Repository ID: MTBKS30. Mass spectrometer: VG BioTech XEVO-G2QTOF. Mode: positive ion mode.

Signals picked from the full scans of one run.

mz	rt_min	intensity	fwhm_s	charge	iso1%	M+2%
1260.391	5.13	1.1e3	2	1	48	-
1244.386	5.13	6.9e2	1	-	-	-
1259.366	5.13	6.2e2	3	-	-	-
1260.885	5.13	6.0e2	1	2	88	-
630.182	5.14	6.2e2	1	-	-	-
590.148	5.14	5.4e2	1	-	-	-
493.177	5.14	5.2e2	2	-	-	-
463.176	5.14	6.0e2	1	-	-	-
343.285	5.14	6.3e2	1	-	-	-
1115.314	5.14	4.8e2	3	-	-	-
1258.404	5.14	6.2e2	1	-	-	-
339.252	5.14	5.3e2	1	-	-	-
1017.330	5.14	7.1e2	1	-	-	-
648.265	5.14	5.9e2	1	-	-	-
649.177	5.15	1.6e3	3	-	-	-
1017.353	5.15	1.1e3	2	-	-	-
307.263	5.15	9.6e2	2	-	-	-
1018.358	5.15	7.1e2	3	1	48	-
219.173	5.15	5.4e2	2	-	-	-
650.188	5.16	5.7e2	1	-	-	-
1259.364	5.16	4.5e2	1	-	-	-
201.164	5.16	7.2e2	5	-	-	-
590.151	5.16	7.4e2	1	-	-	-
642.181	5.16	9.9e2	2	-	-	-
979.254	5.16	5.4e2	1	-	-	-
537.215	5.16	9.6e2	2	-	-	-
650.171	5.16	5.5e2	3	-	-	-
647.267	5.16	4.7e2	0	-	-	-
307.261	5.17	5.8e2	1	-	-	-
463.172	5.17	5.6e2	3	1	35	-
625.161	5.17	5.7e2	1	-	-	-
818.283	5.17	5.4e2	2	1	39	-
663.110	5.17	5.7e2	0	-	-	-
635.211	5.17	5.7e2	1	-	-	-
621.345	5.17	5.0e2	1	-	-	-
177.054	5.18	6.5e2	3	-	-	-
642.189	5.18	7.4e2	3	1	34	-
1256.401	5.18	5.0e2	1	-	-	-
708.232	5.18	6.8e2	1	1	47	-
621.358	5.19	8.7e2	4	-	-	-
